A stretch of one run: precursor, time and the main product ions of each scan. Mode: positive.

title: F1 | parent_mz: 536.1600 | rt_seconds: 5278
#m/z|rel. int. (%)
149.0449|39
167.0554|17
221.0842|9
223.0636|9
239.0947|5
281.0511|52
299.0617|100
302.9084|4
320.9195|8
322.9154|4
341.0176|6
344.9764|15
358.8442|4
359.0285|15
415.0363|52
417.8568|24
433.8541|3
434.8606|5
451.8625|6
476.7571|3
476.8701|50
503.1064|7

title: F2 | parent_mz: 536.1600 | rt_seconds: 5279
#m/z|rel. int. (%)
281.0887|24
417.9491|4
475.9658|8
477.0278|8
478.1108|2
494.8966|2
503.1802|38
517.7650|6
519.1671|100
519.9395|5

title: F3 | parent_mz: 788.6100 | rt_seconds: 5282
#m/z|rel. int. (%)
184.0137|100
184.9892|10
506.4298|5
552.8221|31
559.6076|4
575.4119|2
603.6474|65
657.8646|3
695.5887|4
703.6981|6
704.4196|6
727.5970|3
728.7502|16
729.7102|4
730.7786|8
746.6255|3
752.6698|4
753.6931|5
761.0291|3
769.8884|9
770.9211|26
771.7156|20

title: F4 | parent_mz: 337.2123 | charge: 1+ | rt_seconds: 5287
#m/z|rel. int. (%)
179.1354|6
221.2607|6
222.1950|4
234.1338|4
237.2949|6
238.2106|5
239.2400|7
249.2323|5
252.0125|13
253.0768|8
261.3019|5
265.3075|6
277.1696|22
279.2060|14
280.1474|8
291.3192|11
293.1818|9
295.1746|7
301.3139|13
302.1712|4
319.2436|100
319.8665|8

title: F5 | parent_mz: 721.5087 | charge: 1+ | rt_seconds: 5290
#m/z|rel. int. (%)
184.0515|44
356.3777|17
466.7206|15
575.7083|15
580.7450|24
595.4502|37
597.6213|23
606.7766|18
636.4230|32
637.3188|19
639.5358|18
661.1050|18
661.7798|34
662.7314|26
663.7850|25
677.5553|15
679.7911|24
685.7471|28
695.6672|14
702.9436|25
703.8690|100
704.8038|68

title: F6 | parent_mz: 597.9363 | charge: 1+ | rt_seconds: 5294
#m/z|rel. int. (%)
255.3148|15
367.2872|9
441.4113|10
457.4369|10
494.3161|9
495.5891|11
499.5284|9
503.7805|10
513.2330|52
515.5785|15
525.4430|12
537.3677|41
538.2148|41
539.3975|38
540.2469|16
551.6047|9
552.9817|20
562.6469|20
579.5863|69
580.5309|100
581.5756|75
588.7166|13

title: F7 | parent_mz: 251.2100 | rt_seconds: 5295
#m/z|rel. int. (%)
98.1320|6
117.1193|3
124.0977|16
132.1582|4
133.1635|4
134.1449|6
138.1620|6
139.1012|12
140.1516|3
153.1548|10
154.0993|100
179.1577|17
180.1312|5
191.1511|16
192.2063|4
193.1415|8
194.1960|29
195.2430|5
209.2113|5
215.2133|3
233.1981|31
234.2249|27

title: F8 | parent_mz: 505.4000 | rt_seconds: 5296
#m/z|rel. int. (%)
281.1338|5
311.2068|9
334.6718|5
341.1480|6
387.3857|5
393.4559|5
403.3061|8
417.1635|11
420.2874|12
421.2930|10
444.1895|6
445.3492|41
447.3783|25
449.4883|5
460.2021|6
461.2858|13
462.1913|10
463.2850|5
464.4494|5
487.5591|100
488.4280|32
497.3534|16

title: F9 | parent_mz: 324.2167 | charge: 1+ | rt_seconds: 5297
#m/z|rel. int. (%)
122.0241|5
137.1667|6
137.9833|6
212.2483|7
222.1476|5
224.2427|6
225.1714|11
239.0948|10
240.2047|8
261.2961|5
264.2047|100
265.1703|8
266.3125|18
267.3080|8
279.0916|59
280.0959|11
282.3017|12
288.2898|10
289.3104|6
305.3474|9
306.2511|74
307.3455|36

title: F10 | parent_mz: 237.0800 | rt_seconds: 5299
#m/z|rel. int. (%)
116.9681|35
134.9786|4
195.0362|100
237.0832|12

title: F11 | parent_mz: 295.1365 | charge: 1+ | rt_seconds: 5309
#m/z|rel. int. (%)
123.1310|2
140.1382|21
141.0808|6
179.2192|7
180.1812|26
183.2382|6
207.2136|3
209.2160|3
220.2406|7
221.2389|2
223.2063|4
235.2068|6
236.2155|4
237.2657|10
238.2077|100
239.1602|7
249.2571|6
251.2001|2
252.2468|10
253.2551|4
254.2195|2
277.2224|69

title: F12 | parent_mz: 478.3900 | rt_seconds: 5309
#m/z|rel. int. (%)
167.9932|4
263.9010|16
281.9122|10
304.9041|16
322.9145|39
359.8422|9
360.8384|53
394.8450|3
418.8553|23
419.8521|100
437.8634|4

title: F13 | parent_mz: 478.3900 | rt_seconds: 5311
#m/z|rel. int. (%)
281.3379|8
343.3799|6
361.1113|9
390.2071|6
391.2310|6
392.9618|28
393.9909|13
415.0424|12
418.2068|26
419.4546|25
420.4209|26
421.3171|12
432.4686|13
433.4571|26
434.2140|11
435.2453|12
436.4415|10
442.5125|8
443.3697|8
460.3581|100
461.4547|67
462.5647|8

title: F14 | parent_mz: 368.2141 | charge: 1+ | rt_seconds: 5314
#m/z|rel. int. (%)
132.0888|100
308.1502|5
350.2633|10
351.2221|4

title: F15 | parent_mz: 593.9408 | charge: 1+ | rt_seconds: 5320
#m/z|rel. int. (%)
295.0971|7
309.3132|67
310.3701|37
326.2503|7
327.3539|25
338.3854|10
407.4548|7
509.3554|13
511.6663|8
531.5091|13
532.6655|8
533.5295|35
534.4990|29
535.6163|21
549.5536|11
550.3590|10
564.4062|7
575.5851|74
576.5750|100
577.3879|53
585.2224|58
585.9905|12

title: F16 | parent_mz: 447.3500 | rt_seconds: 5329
#m/z|rel. int. (%)
99.0645|16
141.1047|63
149.0617|7
235.1436|7
289.1081|100
307.2451|33
362.2825|2
363.2108|4
387.2003|9
389.2005|7
429.3644|19
430.5110|8
431.1547|29
438.9806|2

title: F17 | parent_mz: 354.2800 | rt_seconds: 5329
#m/z|rel. int. (%)
103.0503|100
118.1187|38
175.0640|61
294.2267|3
312.2377|2
337.2686|36

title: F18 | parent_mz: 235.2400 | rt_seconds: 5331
#m/z|rel. int. (%)
118.0967|100
132.0697|8
136.1688|3
138.1025|14
175.0501|6
178.1466|15
193.0136|14
217.1472|8
218.1446|4

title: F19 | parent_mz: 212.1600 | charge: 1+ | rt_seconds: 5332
#m/z|rel. int. (%)
97.1164|13
100.0763|21
113.1494|31
114.1375|24
124.0738|5
126.0849|41
127.0126|6
138.1835|12
140.1503|81
141.1660|6
151.0986|8
152.1471|46
153.1467|74
154.0924|100
155.1869|82
167.2150|7
168.1520|6
169.1422|5
170.1334|19
180.1830|8
194.1624|55
195.2071|18

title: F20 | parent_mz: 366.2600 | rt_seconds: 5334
#m/z|rel. int. (%)
142.1420|9
154.1012|39
250.2390|9
263.3253|10
264.8255|9
279.1545|9
281.2694|15
282.1252|19
292.2425|14
303.2899|10
305.2342|10
306.2064|56
307.2988|26
308.2494|20
309.2680|23
321.3953|14
324.3240|22
330.3896|16
331.2856|20
338.3703|12
348.2549|95
349.3259|100

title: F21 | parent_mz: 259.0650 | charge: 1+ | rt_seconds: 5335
#m/z|rel. int. (%)
121.0393|5
124.0818|7
129.0376|8
138.1683|10
162.0809|100
184.1750|7
185.1554|37
198.1987|40
199.1143|63
200.1594|24
201.1166|16
202.1926|30
203.0852|9
215.2423|15
216.1811|10
217.0811|40
223.1890|11
229.1516|18
231.1137|5
240.2968|31
241.1270|51
242.1621|22

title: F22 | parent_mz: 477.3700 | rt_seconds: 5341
#m/z|rel. int. (%)
179.0942|7
211.1264|7
319.2329|7
359.1300|7
389.4452|6
392.0910|21
393.1277|8
403.4183|12
417.3498|27
418.5080|12
419.3629|20
420.2308|9
423.4942|6
433.4235|9
435.4415|10
436.1789|9
441.4428|11
447.9105|7
458.4613|11
459.4313|100
460.3544|100
468.9167|10

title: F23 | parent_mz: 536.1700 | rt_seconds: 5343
#m/z|rel. int. (%)
149.0448|42
167.0554|14
221.0840|9
223.0635|10
239.0946|6
281.0511|53
299.0616|100
302.9084|6
320.9193|11
322.9145|6
341.0175|7
344.9763|14
358.8441|6
359.0283|15
415.0363|52
417.8568|32
433.8507|4
434.8591|6
451.8622|8
476.7561|4
476.8701|63
503.1070|8

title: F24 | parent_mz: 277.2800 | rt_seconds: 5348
#m/z|rel. int. (%)
132.1114|47
146.1460|100
147.0215|3
149.0734|2
193.1513|4
195.2087|2
203.1187|3
217.1313|5
218.1271|3
219.0945|3
220.2188|6
221.1335|2
234.2702|2
235.1051|3
241.2418|2
249.1693|3
259.1689|18
260.1174|6

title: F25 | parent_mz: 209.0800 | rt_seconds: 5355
#m/z|rel. int. (%)
112.1226|3
113.1177|2
138.1784|3
140.0786|3
149.0518|73
152.1270|24
153.1598|3
166.2155|2
167.0745|36
191.0802|100
192.2172|8

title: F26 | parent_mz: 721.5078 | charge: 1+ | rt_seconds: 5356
#m/z|rel. int. (%)
184.0650|31
533.4935|11
551.6665|10
574.6993|22
575.6500|15
595.5198|43
596.4764|11
597.6481|39
636.2728|20
637.1561|11
658.6570|19
660.2535|11
661.4606|50
662.5481|20
663.5626|16
677.4312|15
685.7875|25
703.0179|46
703.7732|100
704.5398|48
705.6394|17
706.7684|15

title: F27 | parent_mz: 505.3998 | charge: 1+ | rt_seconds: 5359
#m/z|rel. int. (%)
283.0512|11
309.2389|7
311.1336|5
329.2771|10
343.3428|6
392.8944|7
405.4978|5
417.2822|11
420.1614|15
421.1069|18
431.4504|9
445.4386|21
447.2036|46
447.9984|8
459.4514|10
461.3788|13
463.3290|14
469.4391|11
475.3603|10
487.4602|100
488.3648|30
496.9002|18

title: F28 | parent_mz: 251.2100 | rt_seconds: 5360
#m/z|rel. int. (%)
124.0722|16
132.1629|4
133.1113|3
139.1160|13
140.0857|5
152.1609|3
153.1350|10
154.0922|100
168.2050|3
175.1361|3
179.1678|17
180.1274|10
191.1145|20
192.0260|3
193.1453|15
194.1518|36
195.0833|3
205.1507|3
209.1409|6
223.2826|2
233.1805|30
234.1365|24

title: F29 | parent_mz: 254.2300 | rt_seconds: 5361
#m/z|rel. int. (%)
114.1280|3
124.1366|3
138.1558|29
139.1049|23
140.1583|7
152.1557|19
154.1447|10
155.0545|5
156.1037|7
178.1526|20
179.1422|8
181.1801|22
182.1678|28
194.1655|23
195.2412|6
196.1902|60
197.1872|38
211.1990|5
212.2009|7
235.2574|31
236.2115|100
237.2013|39

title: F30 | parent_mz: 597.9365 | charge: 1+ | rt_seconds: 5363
#m/z|rel. int. (%)
255.3007|8
323.2590|9
455.1778|8
466.4492|8
470.5364|8
492.6570|9
511.8381|12
513.1523|41
521.3917|12
523.4788|8
535.3005|8
536.5377|9
537.6129|34
538.6052|26
539.4989|14
540.3572|21
554.4434|19
556.5157|8
579.5074|73
580.5925|100
581.5806|53
588.6755|8

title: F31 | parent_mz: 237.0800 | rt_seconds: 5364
#m/z|rel. int. (%)
116.9680|36
134.9786|4
195.0361|100
237.0831|11

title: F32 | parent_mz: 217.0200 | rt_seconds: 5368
#m/z|rel. int. (%)
98.9752|1
111.0437|3
112.0752|1
114.0914|2
114.1276|1
115.9236|1
125.0590|1
155.0701|10
156.1021|1
157.0964|2
157.9340|4
158.0119|3
158.9473|10
173.0805|5
174.1485|1
174.9707|1
175.1119|1
175.9849|2
189.1288|1
198.1841|2
199.1094|1
217.0177|100

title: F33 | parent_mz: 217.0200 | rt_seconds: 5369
#m/z|rel. int. (%)
115.1373|5
129.1257|9
135.1367|7
141.1260|4
143.0551|8
145.0771|4
155.1049|27
156.1869|18
157.0355|100
157.9735|28
159.0263|7
161.1013|7
170.1612|6
170.8899|4
173.1238|37
175.0410|26
176.0834|16
179.1728|4
189.1141|10
198.2372|15
199.0755|64
200.0829|12

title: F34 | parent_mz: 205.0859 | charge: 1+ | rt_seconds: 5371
#m/z|rel. int. (%)
107.1143|4
122.1029|5
139.1456|3
147.0767|8
149.1193|100
162.9207|46
163.8093|21
168.9973|4
187.2220|12
188.1930|18

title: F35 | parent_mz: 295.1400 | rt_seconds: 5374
#m/z|rel. int. (%)
139.1035|5
151.1358|3
166.0389|2
178.2287|10
193.2014|3
196.1996|42
235.2740|9
236.2507|3
237.1894|11
238.2333|100
239.0008|6
241.2595|2
253.0771|12
259.2607|4
263.2411|4
267.2596|2
277.2562|60
278.2958|51

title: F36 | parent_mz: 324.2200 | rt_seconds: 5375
#m/z|rel. int. (%)
133.0994|4
184.1329|5
185.1126|4
195.2328|4
213.1811|9
232.0963|4
235.2014|9
239.0412|18
250.2309|9
252.3000|13
253.2354|5
263.1964|4
264.2614|88
265.2644|11
267.2588|6
268.3062|8
278.3236|13
279.2632|60
280.2876|5
281.3468|4
282.3138|18
306.3359|100

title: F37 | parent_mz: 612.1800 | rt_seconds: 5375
#m/z|rel. int. (%)
149.0447|13
167.0551|5
221.0842|23
222.0851|4
223.0804|9
239.0946|15
241.0914|6
281.0514|8
283.0478|6
285.0092|11
286.0097|4
287.0060|9
299.0611|11
300.0622|6
301.0587|9
355.0697|61
356.0697|38
357.0673|100
402.9813|6
417.0338|12
420.9925|8
491.0525|5

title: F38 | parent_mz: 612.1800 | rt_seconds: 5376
#m/z|rel. int. (%)
221.0008|4
223.0143|3
269.0225|3
281.1060|4
282.1318|3
283.1045|9
284.2974|3
355.0464|63
356.0857|41
357.0714|100
371.0862|4
372.2458|4
373.1462|6
527.2650|9
551.3662|4
552.3666|4
554.4946|3
576.6324|3
579.1883|9
593.7640|10
594.7100|14
595.4678|13

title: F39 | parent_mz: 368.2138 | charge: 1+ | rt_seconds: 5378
#m/z|rel. int. (%)
132.0598|100
308.2031|3
349.3283|4
350.2631|13
351.2303|8

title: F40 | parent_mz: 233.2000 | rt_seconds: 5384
#m/z|rel. int. (%)
98.0887|4
111.0742|5
119.0934|4
121.1313|6
136.0732|4
143.0720|3
145.1873|7
161.1322|5
170.1520|5
172.9669|100
174.0132|22
174.9763|9
176.1072|50
177.1309|13
188.0971|4
190.0662|7
191.1423|7
204.1036|3
205.2211|14
215.1334|36
216.1812|51
218.0328|25

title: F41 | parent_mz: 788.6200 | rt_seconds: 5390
#m/z|rel. int. (%)
183.9887|100
185.0020|5
506.3739|3
507.3200|3
545.4600|3
552.8206|30
559.7183|3
588.7557|4
603.6682|66
605.4435|3
634.6453|3
647.7968|3
669.7966|5
703.4286|10
725.7272|4
728.7355|13
730.8354|4
744.8739|3
753.8000|3
770.1707|11
771.0054|15
771.9147|13

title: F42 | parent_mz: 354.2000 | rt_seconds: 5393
#m/z|rel. int. (%)
103.0904|100
118.1402|47
175.1418|56
175.7951|3
294.1689|3
335.4086|3
337.3080|30

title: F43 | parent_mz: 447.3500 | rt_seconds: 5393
#m/z|rel. int. (%)
107.8950|6
134.9303|6
149.0232|100
235.1421|14
244.8163|5
282.2767|6
342.9476|7
361.0265|19
414.3376|7
426.3849|6
428.3229|6

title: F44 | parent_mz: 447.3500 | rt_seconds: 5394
#m/z|rel. int. (%)
85.0944|23
99.0820|15
141.0585|74
141.8766|3
149.0327|9
235.0869|7
287.9649|4
289.1470|100
303.2321|2
305.2520|3
307.1936|36
359.2983|3
362.2540|4
387.2894|12
388.0564|4
389.3593|6
390.3505|2
405.3220|4
411.3879|3
429.3918|25
430.3007|14
431.1284|29

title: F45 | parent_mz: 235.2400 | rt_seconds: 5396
#m/z|rel. int. (%)
118.1435|100
132.1284|7
136.1630|3
138.1542|14
153.1599|4
175.0446|6
178.1663|13
193.1166|11
217.1961|9
218.1839|3

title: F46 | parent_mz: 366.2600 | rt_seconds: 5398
#m/z|rel. int. (%)
104.9704|16
129.0721|14
154.1202|100
177.2174|13
214.9858|16
220.1707|13
268.2999|26
348.2158|25
360.7433|19

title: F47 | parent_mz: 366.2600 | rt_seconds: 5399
#m/z|rel. int. (%)
122.1510|5
154.1131|28
221.2235|7
239.2133|8
251.1387|9
268.3231|17
277.2915|5
281.0697|13
284.2473|8
304.0983|6
306.1379|38
307.2337|12
308.2042|12
309.1203|8
321.3257|7
322.3312|13
323.2110|5
324.3383|26
330.1472|8
331.3542|7
348.3081|100
349.2350|52

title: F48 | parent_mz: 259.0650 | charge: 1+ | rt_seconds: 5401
#m/z|rel. int. (%)
157.1507|14
162.1197|85
162.9840|14
172.1736|8
181.1705|9
184.1909|9
185.1002|100
189.9946|8
195.1273|8
198.1154|63
199.1287|92
200.1201|37
201.1753|22
202.1359|38
203.1696|27
213.1898|13
217.1142|65
229.1466|35
231.0861|9
240.2238|23
241.2229|92
242.1707|22

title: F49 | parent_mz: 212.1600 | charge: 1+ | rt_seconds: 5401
#m/z|rel. int. (%)
86.1153|3
113.1215|21
114.1147|12
127.1233|2
137.1750|4
138.0205|3
140.1163|51
141.1694|2
150.1488|2
151.1635|3
152.1281|29
153.1520|39
154.1857|100
155.1686|49
166.0184|4
167.1296|3
168.2096|6
178.2035|2
184.2036|3
194.2494|48
195.2501|19
195.9991|4

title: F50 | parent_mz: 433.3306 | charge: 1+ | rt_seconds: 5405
#m/z|rel. int. (%)
177.9341|12
275.3309|8
289.2020|19
290.2809|12
316.3574|8
321.0894|24
323.0222|31
325.1262|14
335.3199|20
349.1558|28
350.1646|19
362.4090|12
374.3000|27
376.2918|34
377.3261|15
389.3079|8
390.1736|11
392.2933|12
399.2366|11
407.3638|9
416.4403|100
417.3734|77

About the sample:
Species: Homo sapiens
Mass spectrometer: LTQ Orbitrap Velos
Sample: method: lipidomics LC-MS/MS positive mode, HSS T3 column, LTQ Orbitrap Velos; treatment: icMERS-CoV infection; time: 0 h; material: primary human airway epithelial cells
Data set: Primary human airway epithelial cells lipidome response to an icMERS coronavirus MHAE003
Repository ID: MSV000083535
